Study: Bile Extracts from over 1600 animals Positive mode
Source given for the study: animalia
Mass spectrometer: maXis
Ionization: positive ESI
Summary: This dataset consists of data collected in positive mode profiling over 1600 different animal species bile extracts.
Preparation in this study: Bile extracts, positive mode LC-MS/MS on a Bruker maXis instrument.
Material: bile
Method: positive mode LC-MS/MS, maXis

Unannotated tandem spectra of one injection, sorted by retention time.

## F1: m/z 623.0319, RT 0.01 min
peak_list = [(393.9689, 24), (413.9778, 19), (415.9731, 16), (455.9855, 25), (475.9944, 23), (477.9879, 41), (540.0060, 100), (541.0062, 15), (558.0161, 37), (623.0303, 93)]

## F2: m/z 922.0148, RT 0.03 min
peak_list = [(181.8891, 6), (299.0752, 6), (302.0049, 5), (412.9609, 5), (509.1627, 5), (621.9290, 5), (922.0127, 100)]

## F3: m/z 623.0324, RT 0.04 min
peak_list = [(331.9551, 13), (393.9717, 22), (413.9758, 16), (415.9742, 13), (455.9866, 19), (475.9929, 23), (477.9889, 46), (540.0071, 100), (558.0163, 34), (623.0309, 92)]

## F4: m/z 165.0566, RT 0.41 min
peak_list = [(103.0589, 82), (120.0548, 4), (120.0829, 100), (121.0847, 16), (123.0467, 6), (130.0942, 4), (153.0443, 4)]

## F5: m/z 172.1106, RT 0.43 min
peak_list = [(99.0471, 12), (102.0978, 5), (110.0724, 8), (110.1017, 8), (113.0667, 5), (114.0439, 20), (114.0699, 100), (153.1140, 5), (170.1151, 5)]

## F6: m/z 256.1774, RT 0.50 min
peak_list = [(98.0630, 20), (104.1107, 29), (125.0040, 35), (137.0489, 14), (152.1107, 20), (169.1364, 57), (184.0777, 36), (195.1156, 25), (197.1296, 100), (198.1351, 15)]

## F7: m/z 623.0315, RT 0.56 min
peak_list = [(331.9560, 12), (393.9689, 20), (413.9746, 13), (455.9844, 18), (475.9914, 22), (477.9884, 42), (540.0069, 100), (541.0117, 12), (558.0204, 37), (623.0326, 83)]

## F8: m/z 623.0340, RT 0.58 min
peak_list = [(331.9546, 13), (393.9709, 24), (413.9766, 18), (455.9840, 23), (475.9933, 28), (477.9897, 41), (540.0067, 100), (541.0065, 13), (558.0166, 35), (623.0342, 81)]

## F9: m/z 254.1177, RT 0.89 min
peak_list = [(120.0834, 7), (137.0519, 7), (138.0492, 7), (157.0658, 6), (195.1156, 7), (210.1258, 7), (211.1507, 6), (213.0806, 7), (230.0829, 15), (254.1166, 100)]

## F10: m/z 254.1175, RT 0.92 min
peak_list = [(120.0860, 7), (137.0472, 10), (183.0993, 9), (192.0880, 6), (195.1075, 6), (197.0701, 6), (213.0507, 5), (213.0805, 8), (230.0818, 14), (254.1188, 100)]

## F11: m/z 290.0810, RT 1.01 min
peak_list = [(136.0802, 10), (140.0843, 15), (148.0842, 15), (154.0993, 14), (176.0846, 98), (177.0922, 100), (178.0979, 41), (180.0995, 10), (258.0231, 11), (258.0531, 29)]

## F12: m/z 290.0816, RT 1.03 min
peak_list = [(136.0857, 11), (140.0889, 15), (146.0844, 9), (154.1030, 13), (176.0850, 92), (177.0920, 100), (178.0935, 27), (258.0350, 12), (258.0568, 22), (259.0533, 17)]

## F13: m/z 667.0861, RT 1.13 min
peak_list = [(540.0113, 10), (558.0182, 5), (621.8973, 6), (622.0250, 100), (623.0069, 12), (623.0379, 12)]

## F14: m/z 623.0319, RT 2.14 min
peak_list = [(331.9502, 14), (393.9680, 27), (413.9750, 19), (415.9730, 17), (455.9853, 21), (475.9936, 24), (477.9893, 42), (540.0061, 100), (558.0162, 34), (623.0327, 93)]

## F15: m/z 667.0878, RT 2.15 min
peak_list = [(540.0146, 11), (621.9254, 10), (622.0276, 100), (623.0396, 14)]

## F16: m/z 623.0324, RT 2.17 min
peak_list = [(331.9508, 12), (393.9702, 27), (413.9720, 17), (415.9704, 14), (455.9881, 25), (475.9922, 24), (477.9868, 43), (540.0066, 100), (558.0183, 36), (623.0341, 89)]

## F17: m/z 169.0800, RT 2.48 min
peak_list = [(107.0558, 4), (115.0197, 4), (115.0533, 6), (123.0880, 4), (140.0401, 6), (142.0687, 12), (169.0770, 100)]

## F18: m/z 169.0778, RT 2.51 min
peak_list = [(108.0650, 4), (110.9787, 3), (115.0575, 16), (116.0639, 4), (121.0606, 4), (138.0673, 3), (142.0590, 3), (161.0120, 3), (164.0806, 3), (169.0789, 100)]

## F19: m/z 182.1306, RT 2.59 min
peak_list = [(110.0742, 11), (111.0578, 10), (124.0538, 61), (126.0686, 23), (138.0661, 34), (139.0764, 100), (140.0809, 16), (152.0797, 16), (153.0896, 30), (182.1284, 41)]

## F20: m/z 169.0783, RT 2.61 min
peak_list = [(107.0518, 1), (115.0256, 1), (115.0535, 12), (116.0625, 3), (118.0436, 1), (126.0652, 1), (141.0905, 2), (142.0675, 6), (143.0738, 1), (169.0779, 100)]

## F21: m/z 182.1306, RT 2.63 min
peak_list = [(112.1157, 9), (124.0544, 70), (124.0886, 5), (126.0690, 11), (138.0692, 39), (139.0780, 100), (140.0826, 10), (152.0841, 16), (153.0925, 47), (182.1305, 49)]

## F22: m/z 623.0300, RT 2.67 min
peak_list = [(331.9540, 15), (393.9692, 25), (413.9776, 17), (415.9702, 18), (455.9886, 24), (475.9955, 26), (477.9870, 39), (540.0052, 100), (558.0169, 33), (623.0298, 100)]

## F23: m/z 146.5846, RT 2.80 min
peak_list = [(143.0619, 39), (144.0594, 54), (145.0806, 100)]

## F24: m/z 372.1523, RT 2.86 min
peak_list = [(98.1032, 4), (154.0497, 23), (188.0690, 12), (197.1315, 6), (250.1531, 5), (255.1096, 18), (256.1132, 7), (301.1149, 100), (302.1203, 13), (372.1519, 35)]

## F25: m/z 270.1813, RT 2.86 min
peak_list = [(121.1032, 12), (132.0794, 75), (133.0807, 10), (139.1147, 100), (140.0693, 12), (140.1192, 15), (208.1068, 11), (211.1011, 9), (238.1509, 14), (270.1793, 82)]

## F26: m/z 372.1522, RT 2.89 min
peak_list = [(120.0837, 5), (154.0508, 24), (188.0703, 13), (193.1357, 4), (197.1326, 5), (255.1096, 19), (283.1158, 5), (301.1155, 100), (302.1204, 15), (372.1533, 33)]

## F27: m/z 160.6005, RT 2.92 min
peak_list = [(101.0647, 77), (104.9969, 56), (114.1352, 100), (132.0496, 82), (144.0708, 65), (146.0519, 47), (151.0214, 79), (153.0188, 92), (153.0638, 44), (156.0795, 44)]

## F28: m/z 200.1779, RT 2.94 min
peak_list = [(98.1055, 13), (108.0855, 9), (117.0574, 8), (130.0690, 13), (139.0982, 13), (139.1248, 100), (158.0634, 10), (168.1494, 97), (169.1556, 26), (185.0744, 9)]

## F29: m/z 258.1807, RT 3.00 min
peak_list = [(141.0693, 6), (183.0938, 63), (184.0959, 8), (211.1240, 100), (212.1252, 18), (226.1579, 7), (229.1351, 9), (239.1203, 4)]

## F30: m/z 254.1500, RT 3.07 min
peak_list = [(126.0694, 6), (139.0795, 5), (140.0464, 6), (181.0776, 7), (183.0939, 52), (209.1078, 38), (210.1140, 7), (211.1239, 100), (229.1375, 7), (239.1232, 10)]

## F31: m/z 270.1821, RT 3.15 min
peak_list = [(132.0797, 61), (139.1129, 48), (170.1185, 21), (212.1175, 22), (216.1139, 20), (240.1137, 94), (240.1696, 100), (250.1574, 27), (251.1591, 20), (270.1811, 23)]

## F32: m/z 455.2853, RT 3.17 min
peak_list = [(129.1049, 13), (137.1093, 13), (155.1190, 24), (183.1139, 66), (184.1159, 13), (193.0981, 100), (199.1457, 39), (211.0793, 15), (211.1114, 85), (264.0967, 14)]

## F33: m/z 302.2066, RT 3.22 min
peak_list = [(132.0819, 10), (138.1311, 11), (141.0690, 34), (206.1672, 27), (227.1404, 10), (252.1705, 20), (270.1349, 9), (270.1831, 100), (271.1837, 22), (302.2084, 30)]

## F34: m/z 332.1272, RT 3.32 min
peak_list = [(146.0638, 19), (176.0839, 91), (177.0869, 12), (204.1194, 12), (218.1295, 17), (219.1390, 100), (220.1442, 26), (300.0994, 31), (301.1027, 10), (332.1244, 21)]

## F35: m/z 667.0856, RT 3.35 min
peak_list = [(136.0749, 10), (199.1467, 9), (284.1405, 12), (296.1935, 9), (341.2162, 13), (403.2026, 11), (622.0297, 100), (623.0276, 15), (665.2897, 9), (665.3449, 16)]

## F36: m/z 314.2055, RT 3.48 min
peak_list = [(114.0704, 100), (132.0454, 15), (155.1130, 16), (157.0782, 31), (158.0628, 29), (175.0874, 38), (183.0577, 19), (270.1646, 19), (278.1905, 15), (284.1975, 22)]

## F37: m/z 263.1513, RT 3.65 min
peak_list = [(120.0840, 8), (137.0484, 100), (138.0540, 6), (144.0861, 5), (188.1403, 7), (218.1971, 5), (234.1572, 8), (246.1773, 21), (247.1850, 7), (263.1507, 17)]

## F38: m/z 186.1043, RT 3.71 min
peak_list = [(103.0556, 6), (128.0527, 6), (130.0638, 14), (144.0662, 8), (159.0929, 10), (170.0737, 17), (171.0817, 52), (172.0872, 7), (184.0860, 11), (186.1057, 100)]

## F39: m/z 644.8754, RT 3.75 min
peak_list = [(175.1213, 8), (185.1650, 13), (199.1827, 60), (200.1840, 8), (213.1594, 15), (227.1759, 100), (228.1789, 16), (340.2573, 36), (376.2238, 7), (439.3255, 9)]

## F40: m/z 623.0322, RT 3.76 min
peak_list = [(393.9695, 18), (413.9753, 17), (415.9756, 14), (455.9886, 19), (475.9920, 23), (477.9884, 36), (540.0074, 100), (541.0089, 12), (558.0205, 33), (623.0328, 83)]

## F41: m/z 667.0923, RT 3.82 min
peak_list = [(114.0712, 9), (136.0800, 10), (215.1420, 9), (216.1452, 11), (229.1427, 10), (239.1535, 9), (263.1302, 9), (539.9955, 9), (622.0287, 100), (623.0360, 19)]

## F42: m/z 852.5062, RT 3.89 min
peak_list = [(114.0693, 4), (120.0845, 4), (229.1429, 3), (245.1185, 2), (332.1512, 2), (356.1013, 2), (409.2240, 2), (423.2057, 2), (808.0045, 3), (852.5071, 100)]

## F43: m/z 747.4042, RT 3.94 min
peak_list = [(120.0831, 18), (227.1740, 8), (261.1221, 51), (262.1273, 7), (276.1335, 18), (332.1620, 57), (333.1640, 12), (389.1808, 100), (390.1816, 11), (502.2558, 19)]

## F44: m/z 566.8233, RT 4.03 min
peak_list = [(130.0520, 38), (147.0802, 41), (199.1811, 86), (227.1781, 80), (228.1795, 31), (248.1234, 61), (397.3049, 100), (398.3120, 34), (415.3252, 85), (531.2538, 31)]

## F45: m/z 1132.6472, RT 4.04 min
peak_list = [(284.1361, 18), (340.2617, 14), (439.3075, 9), (531.2571, 100), (532.2529, 34), (602.3875, 9), (694.2721, 11), (694.3247, 13), (695.3138, 10), (1132.6425, 14)]

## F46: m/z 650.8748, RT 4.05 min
peak_list = [(136.0773, 7), (183.1873, 24), (211.1821, 46), (212.1873, 9), (239.1768, 100), (240.1774, 19), (324.2617, 11), (352.2590, 43), (353.2655, 9), (451.3256, 11)]

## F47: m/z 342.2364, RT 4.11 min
peak_list = [(105.0737, 10), (141.0663, 13), (163.0802, 14), (168.0785, 10), (234.0968, 11), (246.1955, 32), (292.1966, 14), (310.2112, 100), (311.2147, 34), (342.2345, 26)]

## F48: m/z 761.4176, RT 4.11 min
peak_list = [(120.0802, 13), (147.0788, 11), (261.1227, 54), (276.1346, 14), (332.1592, 52), (333.1622, 15), (389.1799, 100), (390.1877, 26), (391.2134, 13), (502.2650, 14)]

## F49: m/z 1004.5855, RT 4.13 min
peak_list = [(227.1754, 44), (284.1385, 33), (340.2583, 42), (376.2212, 20), (403.1959, 100), (404.2007, 19), (439.3267, 32), (489.3062, 28), (566.2591, 31), (602.3917, 21)]

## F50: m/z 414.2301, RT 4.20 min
peak_list = [(107.0498, 14), (107.0844, 18), (119.0906, 14), (131.0858, 13), (268.1215, 13), (354.2024, 33), (382.2036, 100), (383.2035, 21), (384.2031, 21), (414.2303, 26)]

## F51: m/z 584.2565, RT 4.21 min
peak_list = [(116.0745, 5), (137.0503, 7), (178.0102, 5), (413.2727, 6), (548.2275, 4), (566.1945, 6), (566.2518, 15), (568.2545, 4), (582.3364, 4), (584.2587, 100)]

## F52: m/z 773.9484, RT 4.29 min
peak_list = [(337.2532, 16), (462.2670, 100), (463.2726, 29), (464.2700, 10), (480.2761, 40), (481.2788, 11), (482.2778, 4), (498.2882, 23), (499.2902, 6), (516.2947, 8)]

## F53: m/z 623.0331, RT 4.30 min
peak_list = [(331.9546, 12), (393.9697, 25), (413.9760, 17), (415.9731, 14), (455.9846, 21), (475.9934, 22), (477.9919, 37), (540.0073, 100), (558.0130, 31), (623.0327, 85)]

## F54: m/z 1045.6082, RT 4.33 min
peak_list = [(337.2499, 9), (462.2660, 15), (476.2807, 100), (477.2851, 33), (478.2833, 10), (494.2925, 45), (495.2949, 13), (512.3019, 48), (513.3094, 15), (530.3117, 22)]

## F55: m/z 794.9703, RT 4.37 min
peak_list = [(140.0404, 11), (337.2520, 12), (476.2820, 100), (477.2840, 31), (478.2794, 9), (494.2915, 40), (495.2950, 13), (512.3026, 44), (513.3042, 12), (530.3141, 18)]

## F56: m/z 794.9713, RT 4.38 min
peak_list = [(140.0400, 13), (337.2517, 11), (476.2820, 100), (477.2839, 30), (478.2844, 10), (494.2921, 38), (495.2959, 14), (512.3038, 41), (513.3032, 12), (530.3132, 15)]

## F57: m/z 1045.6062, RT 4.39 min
peak_list = [(140.0393, 9), (337.2513, 11), (462.2672, 11), (476.2812, 100), (477.2832, 29), (494.2944, 38), (495.2939, 11), (512.3022, 39), (513.3075, 12), (530.3153, 22)]

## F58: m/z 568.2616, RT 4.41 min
peak_list = [(162.0208, 6), (413.2630, 5), (514.2305, 3), (532.2351, 3), (534.2888, 2), (550.1839, 3), (550.2443, 12), (551.2584, 4), (552.2476, 3), (568.2610, 100)]

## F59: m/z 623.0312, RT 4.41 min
peak_list = [(331.9534, 14), (393.9734, 18), (413.9737, 12), (415.9727, 10), (455.9858, 16), (475.9906, 18), (477.9897, 38), (540.0034, 100), (558.0128, 26), (623.0323, 84)]

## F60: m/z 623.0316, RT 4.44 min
peak_list = [(393.9666, 25), (413.9760, 14), (415.9704, 14), (455.9823, 17), (475.9939, 20), (477.9907, 43), (540.0055, 100), (541.0089, 11), (558.0132, 32), (623.0328, 90)]
